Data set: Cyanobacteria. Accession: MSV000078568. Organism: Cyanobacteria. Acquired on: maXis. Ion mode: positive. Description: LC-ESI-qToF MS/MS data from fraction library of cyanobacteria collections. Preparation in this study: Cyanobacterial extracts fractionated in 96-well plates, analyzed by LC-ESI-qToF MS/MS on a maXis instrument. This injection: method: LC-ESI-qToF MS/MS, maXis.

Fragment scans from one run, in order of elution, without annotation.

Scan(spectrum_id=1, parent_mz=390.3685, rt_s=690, mzs=np.array([390.3687,149.0224,252.8162,133.0824,241.8401,300.0312,388.3654,388.2052,147.0359,384.9020,200.1632,257.0935,265.1657,253.8806,387.2327,184.8867,252.8749]), intensities=np.array([100,35,35,31,31,28,28,28,26,26,25,25,25,23,22,20,18]))

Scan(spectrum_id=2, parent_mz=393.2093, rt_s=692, mzs=np.array([393.2079,189.0830,226.9485,158.9621,390.3697,391.1741,391.2426,90.9780,149.0359,391.3080,297.2621,356.3017,120.9838,93.0666,226.8998,391.3719,296.2062,390.2496]), intensities=np.array([100,15,14,12,10,10,10,9,7,7,6,6,6,6,6,6,5,5]))

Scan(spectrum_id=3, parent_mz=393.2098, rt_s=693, mzs=np.array([393.2086,158.9625,226.9516,351.1800,391.1992,362.1900,261.1617,390.3085,228.2418,162.9931,228.7683,331.2210,120.9859,126.0934,136.1208,146.1513,177.1086,253.9911,342.7805,149.0222,379.0706,167.0402,246.8202,316.7742,390.2484,390.3753,227.8751,273.1351]), intensities=np.array([100,11,10,3,3,3,3,3,2,2,2,2,2,2,2,2,2,2,2,2,2,2,2,2,2,2,2,2]))

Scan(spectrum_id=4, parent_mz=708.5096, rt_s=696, mzs=np.array([495.2662,708.5034,663.4557,551.3268,439.1989,496.2685,607.3891,664.4530,440.2018,552.3267,639.4050,705.4575,706.4806,665.4681,497.2746,508.9338,608.3906,553.3369,662.9796,663.5690,704.4706,595.3754,453.1921,592.4022,135.0503,421.1065,437.2268,620.3896]), intensities=np.array([100,98,92,70,53,45,35,30,26,16,15,15,13,13,13,13,12,12,12,11,11,11,11,10,10,10,10,10]))

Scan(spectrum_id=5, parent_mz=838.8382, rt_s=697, mzs=np.array([226.9510,566.8818,430.9098,173.0780,158.9643,362.9247,702.8627,771.4911,838.8344,294.9416,770.8381,227.9525,265.9568,329.0986,498.8972,270.9885,537.9045,175.1174,243.0733,129.9827,174.0760,192.0062,771.8614,585.3847,176.1223,197.9784,289.9239,505.2275]), intensities=np.array([100,46,37,34,28,23,22,18,17,16,16,15,12,11,11,10,10,10,10,10,10,9,9,9,9,9,9,9]))

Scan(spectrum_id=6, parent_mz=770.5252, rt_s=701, mzs=np.array([108.0815,226.9497,430.9119,362.9251,770.5215,634.8687,441.2592,566.8904,109.0816,498.8997,442.2689,441.7697,158.9657,685.4341,431.9115,294.9378,702.8516,768.6180,608.3915,702.3807,227.9532,704.8777,703.8976,700.0250,273.7143,547.3791,672.4464,597.3527]), intensities=np.array([100,96,44,42,38,36,32,32,20,19,17,16,15,14,14,12,11,11,10,10,10,10,9,9,9,9,9,8]))

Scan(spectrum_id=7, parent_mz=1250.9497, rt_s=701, mzs=np.array([587.4993,588.5031,589.5022,226.9479,685.4347,430.9020,362.9275,590.5082,588.5878,400.0170,589.3053,591.2540,264.2132,498.9405,498.8989,265.9532,437.1471,466.2919,565.5285,593.2446,582.5410,593.4838,504.1224,877.6181,158.9617,221.9712,334.9258,584.1519]), intensities=np.array([100,50,12,4,3,3,3,3,3,2,2,2,2,1,1,1,1,1,1,1,1,1,1,1,1,1,1,1]))

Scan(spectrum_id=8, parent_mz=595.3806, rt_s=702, mzs=np.array([595.3792,226.9503,526.2991,525.2854,158.9643,362.9281,256.9592,547.2654,456.8471,430.9063,243.1135,135.0086,515.2703,526.3616,591.8691,558.3248,265.9729,282.3223,554.3957,242.9832,587.4616,592.4116,294.9379,320.8654,388.9377,593.3792,260.0695,388.8435]), intensities=np.array([100,22,19,16,16,15,14,14,13,12,10,9,9,9,9,8,8,8,8,8,8,8,8,7,7,7,7,7]))

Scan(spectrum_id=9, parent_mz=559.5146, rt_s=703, mzs=np.array([559.5191,557.4388,182.9675,311.8874,271.8999,521.7872,330.8482,412.1005,529.8192,155.0455,557.8030,557.3778,288.9131,431.1676,547.3236,265.9632,556.3046,320.8681,529.3337,216.9215,318.8748,157.0793,188.7985,232.9110,555.3896,557.2964,158.9610,226.9494]), intensities=np.array([100,22,15,11,11,10,10,10,10,9,9,9,9,9,8,8,8,8,8,8,8,8,8,8,8,8,7,7]))

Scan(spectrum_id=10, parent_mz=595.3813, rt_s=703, mzs=np.array([595.3791,226.9514,362.9203,593.3587,294.9381,525.2892,592.6430,320.8660,593.6476,592.3840,158.9645,551.9194,555.4555,252.8791,526.2811,107.0494,570.0673,556.4562,526.3301,254.2958,460.9485,233.2331,328.1604,338.1425,457.2768,538.5932,414.7672,430.9156]), intensities=np.array([100,26,20,13,13,12,11,10,10,10,9,9,9,8,7,7,7,7,6,6,6,6,6,6,6,6,6,6]))

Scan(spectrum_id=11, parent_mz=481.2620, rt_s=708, mzs=np.array([481.2588,441.2916,479.2568,107.9676,443.2769,414.2968,101.0610,478.2156,158.9605,406.2305,170.0891,343.1341,438.3504,439.1216,442.2928,385.2331,446.2738,240.2667,464.5185,175.9530,172.1067]), intensities=np.array([100,17,12,10,9,7,7,7,7,7,7,7,7,7,7,6,6,6,6,6,6]))

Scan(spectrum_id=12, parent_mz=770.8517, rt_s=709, mzs=np.array([498.9057,226.9515,430.9142,566.8918,634.8663,362.9251,158.9625,635.8765,363.9297,469.9219,767.5922,123.0947,315.2007,766.6419,108.0857,768.6153,200.9582,292.9651,333.9586,664.3905,766.7466,265.9591,268.1265,706.4605,567.8853,768.0465,636.5356,498.3359]), intensities=np.array([100,94,72,54,51,48,22,20,16,12,11,11,10,10,10,10,10,10,10,10,10,9,9,9,9,9,9,9]))

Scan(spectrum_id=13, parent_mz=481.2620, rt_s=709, mzs=np.array([481.2610,441.2968,479.2313,254.2872,141.1285,226.2503,226.9514,462.5061,201.1388,265.9734,345.2324,479.6893,479.4931,479.5367,442.3695,434.1616,315.1653,442.2947]), intensities=np.array([100,15,11,9,8,8,8,8,8,8,8,7,7,7,7,6,6,5]))

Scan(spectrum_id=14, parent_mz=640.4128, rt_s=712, mzs=np.array([640.4081,158.9641,497.2861,569.3174,498.2861,638.6164,283.2628,334.9480,121.0627,200.9578,226.9529,122.0963,265.9703,270.2845,336.9360,228.9461,255.2361,637.4067,206.7545,520.5924,164.0036,185.0301,256.2355,355.9864,372.1780,485.3805,240.2639,310.1816]), intensities=np.array([100,27,27,23,21,19,18,16,16,16,16,15,15,15,15,15,15,15,15,15,14,14,14,14,14,14,14,14]))

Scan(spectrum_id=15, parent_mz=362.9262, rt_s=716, mzs=np.array([226.9490,158.9631,361.1702,149.0261,361.2236,360.3817,361.1978,361.2815,139.0317,293.2063,322.9640,361.1093,195.1126,305.1616]), intensities=np.array([100,44,15,9,8,7,7,7,6,6,6,6,6,6]))

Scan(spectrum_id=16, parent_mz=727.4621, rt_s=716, mzs=np.array([727.4619,685.4303,686.4392,724.5265,687.4476,216.9342,252.8704,725.4395,641.4653,725.5286,651.4886,472.9338,158.9681,214.9819,592.5081,330.2871,577.5088,628.8696,159.0760,176.0745,243.9426,689.4887,408.3072,407.0936,684.1504,460.9225,461.3542,683.3802]), intensities=np.array([100,65,17,14,13,10,10,9,9,9,8,8,8,7,7,7,7,7,7,7,7,7,6,6,6,6,6,6]))

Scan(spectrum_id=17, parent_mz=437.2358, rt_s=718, mzs=np.array([437.2357,434.3137,371.1636,185.8999,435.2053,166.9887,362.2353,304.9805,356.9780,434.2035,435.3180,173.1605,184.8864,389.7502,372.1699,149.0188,368.0577,167.0195,421.3469,284.2884,392.2925]), intensities=np.array([100,13,13,13,12,12,11,11,11,10,9,9,9,8,8,8,8,8,7,7,7]))

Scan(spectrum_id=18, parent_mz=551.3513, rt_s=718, mzs=np.array([508.5435,551.3535,481.2578,509.5481,482.2615,254.2832,548.4786,226.9544,549.3208,263.2047,282.3147,430.9813,503.5818,507.2193,270.2482,243.9550,209.0442,504.9807,549.2161,500.0686,535.5651,408.2708,430.9399,314.2464,308.3542,294.1509,383.1032,340.3564]), intensities=np.array([100,89,28,26,12,11,11,11,11,10,9,9,9,8,8,8,8,8,8,7,7,7,7,7,7,7,7,6]))

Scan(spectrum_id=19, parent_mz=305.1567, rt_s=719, mzs=np.array([305.1574,285.1149,303.1777,207.1153,302.6740,303.1344]), intensities=np.array([100,5,4,4,4,4]))

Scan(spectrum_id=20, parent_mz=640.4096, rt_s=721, mzs=np.array([640.4117,638.6094,226.9560,638.6596,570.3175,569.3182,432.9227,158.9636,199.1004,277.2117,362.9435,436.9363,637.4027,200.9542,325.0787,371.1582,372.8780,554.3782,637.5635,367.0936,408.3647,301.1806,375.8160,430.9071,638.4678,108.0776,294.9453,370.1964]), intensities=np.array([100,40,38,36,34,26,22,21,20,18,18,18,18,17,17,17,17,17,17,17,16,16,16,16,16,16,16,16]))

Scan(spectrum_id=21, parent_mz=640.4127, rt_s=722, mzs=np.array([640.4130,226.9501,284.2656,401.9348,637.3723,156.1729,341.2059,569.3230,171.1763,215.0962,228.9645,265.9636,283.2635,362.9229,638.6140,317.2319,304.9048,445.3210,481.5695,122.0942,278.2843,342.8585,540.3070,599.9885,264.2688,357.1443,464.5454,596.5419]), intensities=np.array([100,61,38,33,31,28,28,28,27,26,25,25,25,23,23,22,22,22,22,21,21,21,21,21,20,20,20,20]))

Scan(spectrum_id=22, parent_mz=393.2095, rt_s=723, mzs=np.array([393.2084,158.9641,324.1705,351.2853,326.0616,362.6901,256.9578,260.0982,390.1826,226.9507,325.0598,209.1306,329.2896,368.0808,133.9583,233.1600]), intensities=np.array([100,19,8,8,7,7,7,7,7,6,6,6,6,6,6,5]))

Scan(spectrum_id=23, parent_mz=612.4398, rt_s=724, mzs=np.array([244.0983,612.4391,152.1403,245.0986,362.9290,246.0946,180.1372,369.3545,610.6442,282.3172,200.9495,226.9546,609.3892,608.6712,283.3156,610.5640,294.9474,609.4714,318.0299,609.6713,506.5617,159.9662,242.9233,244.9357,152.0739,171.1424,609.3067,610.7366]), intensities=np.array([100,86,43,19,18,15,11,10,9,8,8,8,8,8,7,7,7,6,6,6,6,6,6,6,6,6,6,6]))

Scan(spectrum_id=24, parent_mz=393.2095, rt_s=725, mzs=np.array([393.2080,158.9625,226.9514,227.2000,351.1938,167.0353,350.2758,352.8208,348.1448,390.2581,391.2671,191.0891,391.1707,391.1973]), intensities=np.array([100,17,11,6,5,5,5,5,5,5,5,4,4,4]))

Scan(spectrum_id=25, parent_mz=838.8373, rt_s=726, mzs=np.array([226.9510,566.8862,430.9131,294.9417,362.9268,158.9617,702.8633,770.8541,772.4872,634.8683,265.9660,431.9097,771.4887,648.8027,554.8715,409.2217,634.8094,299.3562,703.0052,522.6115,535.4285,767.4564,229.1092,623.3982,699.5215,417.2362,189.1600,636.8671]), intensities=np.array([100,28,24,21,21,19,17,11,10,10,10,8,7,7,7,7,7,6,6,6,6,6,6,6,6,6,6,6]))

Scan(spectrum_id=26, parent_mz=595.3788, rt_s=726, mzs=np.array([595.3808,593.4957,525.2852,320.8629,226.9513,362.9254,593.3472,253.9632,511.5825,494.5504,324.3219,243.1171,329.1750,358.1457,469.9059,158.9585,485.0745,313.3307,127.0364,372.1672,469.3582,592.3680,288.1445,563.3597,380.3979,464.5200,169.0763,279.0818]), intensities=np.array([100,19,16,16,15,14,13,11,10,10,9,9,9,8,8,8,8,8,7,7,7,7,7,7,7,7,7,7]))

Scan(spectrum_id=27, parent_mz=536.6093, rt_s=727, mzs=np.array([536.6076,265.9596,534.5815,254.2805,129.9867,441.2943,268.9941,534.3037,368.1543,404.9051,472.9697,531.6681,500.7513,122.0965,123.1146,333.1698,113.0792,277.1733,284.0477,533.3535,241.0393,256.2681,284.2957,533.8225,268.2993,472.3423,282.2831,469.3254]), intensities=np.array([100,27,17,15,14,11,10,9,9,9,9,9,9,8,8,8,8,8,8,8,8,8,8,8,8,8,7,7]))

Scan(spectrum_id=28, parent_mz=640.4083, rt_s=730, mzs=np.array([640.4088,226.9554,569.3068,371.1651,570.3353,637.3632,159.9660,311.2972,210.1134,212.2015,637.2176,267.9664,334.9589,313.2879,122.0985,272.0871,609.3891,498.9039,402.9445,591.3030,567.2958,255.2934,279.1146,384.9407,242.9212,359.2080,365.2610,158.9632]), intensities=np.array([100,68,66,52,52,48,48,48,39,38,37,35,35,34,33,33,32,31,31,31,30,29,29,29,29,29,29,27]))

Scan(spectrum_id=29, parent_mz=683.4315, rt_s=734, mzs=np.array([683.4308,613.3341,362.9213,469.9131,680.5215,681.4148,597.3380,259.0881,237.1488,363.9262,179.0713,413.7947,158.9605,325.0525,446.4252,614.3633,277.1261,359.2491,460.2946,479.1911,226.9495,374.1730,399.2053,420.8936,614.3113,652.0016,189.0911,494.5551]), intensities=np.array([100,22,15,12,12,12,9,9,8,8,8,8,8,8,8,8,7,7,7,7,7,7,7,7,7,7,7,7]))

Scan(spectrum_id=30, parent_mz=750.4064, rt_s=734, mzs=np.array([709.3791,711.3769,710.3876,712.3822,746.8423,747.8366,226.9503,748.8527,713.3765,528.9304,205.1263,343.1415,479.3915,310.9634,614.3557,227.9472,312.2246,583.3728,584.8784,695.3402,710.4758,265.9595,295.9526,362.9134,747.4619,158.9626,222.0958,242.2855]), intensities=np.array([100,42,42,21,14,13,11,7,6,6,6,6,6,5,5,5,5,5,5,5,5,5,4,4,4,4,4,4]))
